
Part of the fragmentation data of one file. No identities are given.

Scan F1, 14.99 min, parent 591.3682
```text
110.0952;0.377
124.1098;1.000
136.1051;0.568
138.1258;0.304
155.0628;0.622
168.0821;0.222
178.1259;0.245
224.1356;0.336
235.0616;0.365
237.1307;0.488
253.1507;0.263
325.2297;0.524
435.2704;0.426
561.3418;0.220
```

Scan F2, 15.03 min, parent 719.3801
```text
719.3820;1.000
```

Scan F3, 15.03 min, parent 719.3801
```text
124.1128;1.000
144.0790;0.325
158.1067;0.204
170.1185;0.312
204.0860;0.320
208.1088;0.249
234.1197;0.232
249.1395;0.521
323.1770;0.500
352.1865;0.317
365.2145;0.329
379.1961;0.233
397.2178;0.412
570.2644;0.212
```

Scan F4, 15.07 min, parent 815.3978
```text
815.3982;1.000
```

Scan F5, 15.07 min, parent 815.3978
```text
132.9252;0.047
151.8725;0.062
163.2121;0.045
225.9404;0.057
234.1332;0.205
236.1818;0.054
292.1333;0.160
419.1996;1.000
420.2063;0.483
422.2346;0.070
448.9911;0.050
455.3851;0.126
474.9953;0.066
572.4012;0.051
```

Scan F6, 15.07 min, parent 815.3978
```text
275.9397;0.126
281.8749;0.062
419.1885;1.000
421.1986;0.182
430.3741;0.088
521.1093;0.054
640.6964;0.074
712.7148;0.066
768.7170;0.066
```

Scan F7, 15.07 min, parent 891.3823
```text
891.3825;1.000
```

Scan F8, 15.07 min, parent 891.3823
```text
122.0903;0.064
178.0822;0.095
234.0837;0.046
252.1157;0.041
256.1098;0.078
270.1370;0.060
283.1381;0.102
310.0500;0.054
345.1466;0.040
397.2076;1.000
398.2078;0.415
398.8572;0.065
399.2094;0.158
586.3322;0.073
```

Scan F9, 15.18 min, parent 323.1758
```text
323.1760;1.000
```

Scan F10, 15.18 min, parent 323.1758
```text
130.0607;0.279
144.0789;0.428
156.0787;0.560
167.0704;0.232
168.0805;0.294
180.1002;0.212
202.0875;0.203
222.1184;0.234
232.1089;0.242
234.1294;0.869
263.1526;0.740
291.1481;1.000
292.1462;0.236
294.1419;0.393
```

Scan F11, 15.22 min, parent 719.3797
```text
719.3794;1.000
```

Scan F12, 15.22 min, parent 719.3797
```text
135.1006;0.164
144.0812;0.154
169.0818;0.156
209.1277;0.111
234.1174;0.174
249.1093;0.114
264.1525;0.111
291.1497;1.000
292.1507;0.481
293.1515;0.126
323.1744;0.244
324.1736;0.181
325.1921;0.383
398.2140;0.381
```

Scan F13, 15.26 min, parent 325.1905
```text
319.1971;0.008
321.1957;0.009
325.1911;1.000
```

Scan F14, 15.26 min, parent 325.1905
```text
107.0710;0.520
122.0932;0.601
136.0727;1.000
152.1063;0.499
166.0879;0.527
182.0762;0.492
207.1007;0.594
220.1095;0.603
221.1152;0.499
234.1266;0.539
263.1485;0.494
264.1495;0.402
297.1319;0.570
309.1964;0.988
```

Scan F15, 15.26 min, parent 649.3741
```text
645.3781;0.013
646.3823;0.007
647.3865;0.021
649.3744;1.000
```

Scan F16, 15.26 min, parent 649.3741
```text
110.0891;0.016
111.1042;0.016
125.1147;0.021
126.1234;0.054
139.1281;0.076
175.0496;0.022
264.1364;0.041
267.1363;0.029
306.2930;0.017
309.1978;0.104
327.2045;1.000
327.3642;0.021
328.2066;0.432
329.2113;0.064
```

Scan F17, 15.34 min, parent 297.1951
```text
297.1953;1.000
```

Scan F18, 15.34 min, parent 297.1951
```text
110.0925;0.420
124.1084;0.451
144.0792;1.000
145.0847;0.300
152.0962;0.338
194.0950;0.363
208.1097;0.643
214.1179;0.641
224.1364;0.417
237.1336;0.307
250.1556;0.667
258.1572;0.381
287.1172;0.374
297.1969;0.879
```

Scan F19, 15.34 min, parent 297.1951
```text
110.0988;0.438
117.0575;0.251
121.0812;0.345
122.0951;0.837
144.0779;0.359
155.0742;0.354
166.1284;0.248
168.0775;0.510
177.0860;0.383
182.0861;0.308
195.1042;0.308
197.1141;1.000
236.1362;0.453
264.0888;0.246
```

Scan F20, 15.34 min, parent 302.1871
```text
110.0920;0.646
111.1018;0.534
129.0700;0.287
130.0587;0.840
138.0858;0.304
143.0729;0.351
144.0771;1.000
156.0897;0.345
158.0930;0.479
182.0813;0.395
183.1015;0.431
195.1220;0.649
230.1461;0.560
272.1461;0.738
```

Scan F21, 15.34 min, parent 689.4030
```text
689.4034;1.000
```

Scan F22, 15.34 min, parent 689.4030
```text
130.0613;0.631
156.0805;0.736
194.0928;0.391
202.1146;0.551
320.1798;0.669
331.1698;0.432
337.1959;0.881
464.2468;0.476
559.3264;0.386
595.3525;0.529
621.3639;0.367
653.3710;0.451
655.3684;0.572
689.3986;1.000
```

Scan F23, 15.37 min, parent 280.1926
```text
280.1928;1.000
```

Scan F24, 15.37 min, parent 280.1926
```text
122.0954;0.565
144.0781;1.000
147.1008;0.637
163.0835;0.378
166.1119;0.526
170.0929;0.583
172.1090;0.520
187.0566;0.344
210.1193;0.356
224.1283;0.478
246.1610;0.346
265.1633;0.846
266.1767;0.374
280.1913;0.669
```

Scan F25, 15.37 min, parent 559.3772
```text
559.3779;1.000
```

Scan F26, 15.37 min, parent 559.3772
```text
122.0969;0.281
158.0997;0.354
206.0840;0.322
237.1411;0.311
262.1667;0.187
263.1510;0.230
292.1928;0.210
293.2002;1.000
294.1986;0.226
360.2342;0.224
374.1960;0.292
403.2934;0.182
416.3016;0.213
559.3793;0.616
```

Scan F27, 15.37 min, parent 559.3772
```text
112.0758;0.212
122.0927;0.672
136.1080;0.298
137.1176;0.214
158.1011;0.175
184.1111;0.225
199.0803;0.245
218.0772;0.242
223.1305;0.183
253.1809;0.155
265.1615;0.255
293.1964;1.000
365.6530;0.203
416.3072;0.509
```

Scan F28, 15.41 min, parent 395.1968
```text
395.1950;1.000
```

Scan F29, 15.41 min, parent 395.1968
```text
188.0694;0.136
194.0936;0.105
214.0842;0.231
223.1114;0.205
224.1264;0.111
251.1159;0.285
255.1112;1.000
256.1134;0.134
282.1334;0.110
283.1421;0.934
284.1479;0.163
309.1563;0.175
337.1704;0.125
365.1830;0.156
```

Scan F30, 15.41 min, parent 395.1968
```text
122.0968;0.106
188.0691;0.177
214.0852;0.202
220.1063;0.127
223.0844;0.142
223.1174;0.162
251.1189;0.214
255.1120;1.000
282.1290;0.150
283.1432;0.926
284.1451;0.169
309.1596;0.163
337.1664;0.115
365.1862;0.229
```

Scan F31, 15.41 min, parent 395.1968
```text
188.0672;0.166
214.0843;0.220
223.0875;0.195
223.1217;0.148
249.1319;0.111
251.1189;0.234
252.1127;0.126
255.1128;0.998
277.1241;0.141
283.1440;1.000
284.1479;0.203
309.1604;0.204
363.1677;0.125
365.1858;0.121
```

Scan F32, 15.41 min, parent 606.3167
```text
606.3148;1.000
```

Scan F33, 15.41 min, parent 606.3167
```text
112.1124;0.123
128.0448;0.094
188.0696;0.251
202.0808;0.135
221.0967;0.135
255.1096;0.116
278.1401;0.132
283.1411;0.186
311.2136;0.106
312.1538;0.110
315.1938;0.092
397.2089;1.000
398.2105;0.362
464.2510;0.200
```

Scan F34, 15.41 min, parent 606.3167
```text
120.0817;0.196
134.0942;0.256
158.0903;0.128
222.0884;0.143
251.1155;0.241
255.1025;0.388
271.1223;0.162
277.1296;0.252
283.1426;0.364
339.2059;0.146
397.2090;1.000
398.2144;0.238
510.3386;0.117
562.8091;0.140
```

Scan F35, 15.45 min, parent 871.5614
```text
871.5618;1.000
```

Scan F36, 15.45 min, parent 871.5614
```text
124.1090;0.609
152.1393;0.234
198.1053;0.207
251.1561;0.260
557.2995;0.193
601.3802;0.516
602.3771;0.356
604.3718;0.295
619.3930;0.223
620.3940;0.292
853.5445;0.568
854.5459;0.365
857.7030;0.239
871.5544;1.000
```

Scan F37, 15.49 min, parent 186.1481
```text
186.1477;1.000
```

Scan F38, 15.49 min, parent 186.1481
```text
122.0973;0.437
124.1138;1.000
160.0769;0.471
168.1354;0.359
```

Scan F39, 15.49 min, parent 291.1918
```text
283.1745;0.035
285.1791;0.018
286.1782;0.015
287.1857;0.047
288.1899;1.000
289.1919;0.120
291.1918;0.978
```

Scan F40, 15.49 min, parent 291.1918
```text
106.0633;0.546
117.0710;0.544
130.0586;0.418
138.1255;0.393
143.0722;0.785
144.0797;0.661
161.0997;1.000
181.0872;0.620
182.0939;0.398
190.1126;0.435
196.0901;0.436
223.0975;0.473
264.1643;0.397
281.1730;0.430
```

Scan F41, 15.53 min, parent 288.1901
```text
282.1848;0.019
285.1803;0.016
286.1794;0.015
288.1905;1.000
```

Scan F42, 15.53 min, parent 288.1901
```text
108.0855;0.292
110.0942;0.277
123.1045;1.000
136.1090;0.265
143.0680;0.306
144.0805;0.240
157.0728;0.159
175.1072;0.153
182.0815;0.169
184.0919;0.169
194.1012;0.141
223.0812;0.151
225.1477;0.231
251.1470;0.231
```

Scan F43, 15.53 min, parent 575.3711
```text
575.3717;1.000
```

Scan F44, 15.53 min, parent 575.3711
```text
108.0782;0.417
122.0948;1.000
123.1011;0.612
124.1102;0.724
138.1296;0.401
144.0784;0.441
169.0761;0.476
281.1966;0.517
289.1208;0.465
292.1958;0.439
307.2119;0.498
477.1743;0.344
484.0462;0.611
529.3252;0.910
```

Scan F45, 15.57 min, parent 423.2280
```text
423.2278;1.000
```

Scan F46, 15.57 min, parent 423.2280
```text
124.1114;0.079
140.0384;0.126
146.0980;0.103
148.0741;0.085
152.0672;0.096
201.0776;0.138
217.0827;0.077
309.1658;0.214
311.1557;0.078
349.1856;0.112
365.1865;1.000
366.1835;0.479
367.1876;0.130
377.7270;0.094
```

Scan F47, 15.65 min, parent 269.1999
```text
269.2004;1.000
```

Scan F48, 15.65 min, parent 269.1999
```text
103.0744;0.217
111.0790;0.140
124.1103;0.384
125.1149;0.151
127.0554;0.093
137.1257;0.085
142.0642;0.084
143.0737;0.363
158.0952;1.000
159.0930;0.233
168.0915;0.131
208.1044;0.085
209.1155;0.141
226.1068;0.085
```

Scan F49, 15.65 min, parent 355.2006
```text
345.2017;0.337
346.2006;0.112
347.1985;0.095
348.2015;0.056
349.2013;0.031
350.1948;0.027
351.2025;0.188
352.1890;0.161
353.1926;0.262
355.2008;1.000
```

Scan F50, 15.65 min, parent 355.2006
```text
109.0911;0.521
141.0525;0.240
144.0767;0.430
158.0953;1.000
166.1192;0.256
168.0970;0.324
205.0830;0.246
236.0990;0.351
246.0836;0.256
251.1562;0.244
262.0916;0.229
315.6648;0.308
327.1631;0.228
337.1920;0.236
```

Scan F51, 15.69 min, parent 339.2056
```text
339.2054;1.000
```

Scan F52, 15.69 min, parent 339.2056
```text
144.0802;0.478
158.0943;0.543
170.0965;0.344
194.0955;0.177
220.1143;0.207
221.1171;0.243
222.1251;0.170
234.1255;0.649
236.1417;0.433
246.1285;0.282
264.1404;0.213
294.1494;0.327
312.1597;0.201
339.2037;1.000
```

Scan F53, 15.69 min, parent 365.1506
```text
365.1501;1.000
```

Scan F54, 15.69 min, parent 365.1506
```text
140.0923;0.244
206.0821;0.238
243.0802;0.280
245.1058;0.448
246.0789;0.352
255.1472;1.000
257.1107;0.254
258.1027;0.302
259.1210;0.726
260.1208;0.253
261.1353;0.265
275.1555;0.294
287.1147;0.419
365.1499;0.839
```

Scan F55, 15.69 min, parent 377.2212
```text
377.2214;1.000
```

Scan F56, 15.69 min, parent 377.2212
```text
129.0725;0.033
135.1004;0.031
148.1060;0.088
185.0850;0.051
196.1050;0.052
207.0975;0.072
208.1039;0.042
222.1244;0.086
237.1177;0.043
260.1352;0.052
274.1602;0.031
319.1784;1.000
320.1824;0.221
321.1842;0.071
```

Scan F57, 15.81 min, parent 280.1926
```text
280.1934;1.000
```

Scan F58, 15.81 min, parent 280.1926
```text
145.0820;0.260
156.0786;0.670
157.0859;0.267
158.0906;0.802
168.0786;0.585
183.2157;0.445
188.1273;0.366
194.0948;0.576
207.1045;0.267
208.1475;0.554
209.1642;0.408
251.1507;0.326
265.1800;0.303
280.1895;1.000
```

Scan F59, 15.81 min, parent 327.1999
```text
108.0793;0.748
133.0602;0.519
146.0992;1.000
157.0836;0.746
158.0936;0.699
161.1003;0.612
181.0871;0.517
228.1235;0.523
232.1144;0.539
243.1358;0.554
280.1494;0.721
292.8385;0.662
302.8393;0.521
313.7062;0.839
```

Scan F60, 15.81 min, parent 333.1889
```text
325.1951;0.216
326.1932;0.052
327.2000;1.000
328.2032;0.109
329.1882;0.229
330.1914;0.085
331.1964;0.091
333.1889;0.698
```

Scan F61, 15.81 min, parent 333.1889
```text
107.0668;0.201
132.0842;0.191
144.0822;0.233
170.0987;0.246
205.0815;0.347
235.1294;0.213
236.1455;0.431
237.1435;0.901
258.1343;0.333
283.1437;0.183
309.1889;0.261
324.6677;0.176
327.2024;1.000
328.2087;0.263
```

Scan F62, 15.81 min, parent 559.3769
```text
559.3776;1.000
```

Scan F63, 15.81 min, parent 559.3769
```text
122.0963;1.000
123.0963;0.170
134.0974;0.212
136.1109;0.704
138.1261;0.205
158.0937;0.700
192.0746;0.149
193.0742;0.160
222.1201;0.264
293.1962;0.876
363.1336;0.400
386.2533;0.190
417.2861;0.148
450.2614;0.171
```

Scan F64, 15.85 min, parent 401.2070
```text
397.2120;1.000
398.2151;0.263
399.2149;0.069
401.2065;0.093
```

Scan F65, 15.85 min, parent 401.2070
```text
103.0548;0.439
106.0605;0.477
107.0721;1.000
108.0809;0.490
135.0670;0.318
136.1098;0.391
143.0738;0.563
156.0808;0.413
192.0976;0.556
217.0852;0.578
246.1131;0.286
247.1035;0.997
248.1051;0.266
267.1172;0.272
```

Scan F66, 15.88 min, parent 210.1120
```text
210.1120;1.000
```

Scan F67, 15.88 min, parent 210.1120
```text
105.0704;0.353
117.0690;0.189
118.0637;0.475
121.0634;0.634
122.0613;0.482
126.0551;0.414
151.0744;0.718
152.0541;0.476
152.0936;0.453
155.0412;0.375
165.0526;0.322
178.0814;0.383
182.0812;1.000
203.1303;0.422
```

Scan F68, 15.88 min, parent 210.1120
```text
104.0525;0.136
105.0652;0.212
108.0410;0.222
123.0416;0.197
124.0445;0.056
140.0475;0.281
150.0544;0.309
150.0986;0.037
165.0526;0.469
167.0560;1.000
168.0567;0.085
182.0798;0.231
186.1226;0.036
```

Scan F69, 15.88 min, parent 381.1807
```text
381.1808;1.000
```

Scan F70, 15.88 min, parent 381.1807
```text
117.0529;0.068
120.0799;0.059
170.0978;0.078
206.0918;0.075
207.0945;0.084
214.0852;0.061
221.1174;0.055
222.1052;0.049
223.1171;0.063
255.1093;0.120
281.1230;0.055
283.1411;0.066
364.1808;0.067
381.1758;1.000
```

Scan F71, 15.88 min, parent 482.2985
```text
482.2990;1.000
```

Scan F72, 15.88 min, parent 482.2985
```text
102.1270;1.000
108.0798;0.630
109.0886;0.196
136.1097;0.184
169.1357;0.184
170.0925;0.336
178.0835;0.282
196.0701;0.184
210.0883;0.178
221.1246;0.289
301.1634;0.350
380.2147;0.230
405.1961;0.302
467.2539;0.276
```

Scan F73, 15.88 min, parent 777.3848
```text
777.3850;1.000
```

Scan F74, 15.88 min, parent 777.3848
```text
106.0688;0.060
124.1092;0.057
133.0637;0.075
161.0602;0.072
182.0563;0.047
267.1399;0.063
283.1380;0.073
284.1458;0.085
327.2090;0.037
337.1622;0.053
397.2126;1.000
398.2143;0.360
399.2121;0.061
401.8635;0.036
```

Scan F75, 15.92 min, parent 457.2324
```text
457.2324;1.000
```

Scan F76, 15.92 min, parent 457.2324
```text
130.0617;0.293
135.0971;0.282
178.0930;0.361
195.0928;0.317
208.0348;0.415
218.0845;0.420
238.0788;0.272
269.0848;0.331
274.1239;0.419
294.1147;0.491
311.1332;0.409
333.1599;0.304
425.2067;1.000
426.2064;0.318
```

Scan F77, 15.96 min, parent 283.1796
```text
283.1796;1.000
```

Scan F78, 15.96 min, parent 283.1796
```text
108.0792;0.250
109.0806;0.095
121.0860;0.322
122.0963;1.000
123.1030;0.608
136.1126;0.091
137.1079;0.173
142.0545;0.133
144.0815;0.153
158.0930;0.171
209.0990;0.078
223.1345;0.139
251.1556;0.148
265.1678;0.219
```

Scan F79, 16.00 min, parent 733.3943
```text
733.3936;1.000
```

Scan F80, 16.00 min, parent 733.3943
```text
115.0528;0.076
169.0729;0.060
182.0920;0.042
211.1266;0.154
212.1177;0.045
213.1375;0.047
239.1514;0.380
240.1568;0.153
335.1388;0.098
353.2226;1.000
353.8491;0.045
354.2243;0.530
355.2294;0.159
583.1331;0.049
```

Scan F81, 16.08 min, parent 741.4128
```text
741.4128;1.000
```

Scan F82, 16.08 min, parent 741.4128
```text
115.0538;0.022
148.0724;0.031
211.1190;0.066
237.1383;0.074
238.9470;0.026
239.1524;0.207
240.1485;0.052
252.1584;0.027
353.2212;1.000
354.2264;0.237
355.1695;0.023
355.2397;0.047
585.3902;0.017
644.4001;0.020
```

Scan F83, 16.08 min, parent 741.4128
```text
124.1106;0.073
156.0769;0.045
158.0960;0.063
184.0755;0.047
196.0972;0.062
211.1226;0.061
238.1511;0.025
239.1544;0.076
267.1825;0.024
295.1772;0.028
353.2225;1.000
354.2241;0.262
355.2299;0.042
355.3500;0.028
```

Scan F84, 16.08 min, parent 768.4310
```text
768.4312;1.000
```

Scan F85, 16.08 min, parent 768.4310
```text
144.0836;0.016
194.0923;0.065
211.1205;0.054
223.1361;0.022
239.1513;0.151
239.1822;0.099
239.8436;0.013
240.1570;0.041
276.1335;0.023
353.2206;1.000
354.2180;0.186
355.2167;0.141
419.1746;0.017
543.2513;0.019
```

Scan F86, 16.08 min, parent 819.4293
```text
817.4180;0.052
819.4296;1.000
```

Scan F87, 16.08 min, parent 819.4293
```text
158.0982;0.015
170.0943;0.022
211.1201;0.098
220.1067;0.021
238.1403;0.048
239.1555;0.180
321.1906;0.018
322.1864;0.020
353.2192;1.000
354.2232;0.314
355.2229;0.054
355.7300;0.020
366.2368;0.027
408.1873;0.024
```

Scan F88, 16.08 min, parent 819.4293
```text
194.0780;0.039
211.1213;0.040
239.1541;0.095
325.1975;0.044
353.2219;1.000
353.3305;0.030
353.6705;0.019
353.9763;0.019
354.2232;0.296
355.1502;0.027
381.1754;0.030
395.2037;0.052
461.2998;0.020
611.3689;0.032
```

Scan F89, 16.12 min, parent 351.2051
```text
351.2052;1.000
```

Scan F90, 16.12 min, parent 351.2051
```text
144.0793;0.077
158.0952;0.075
170.0946;0.069
182.0958;0.050
211.1217;0.774
212.1248;0.110
216.1005;0.062
222.1245;0.052
224.1294;0.081
237.1380;0.073
238.1439;0.063
239.1526;1.000
240.1557;0.191
265.1677;0.072
```

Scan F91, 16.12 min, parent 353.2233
```text
353.2242;1.000
```
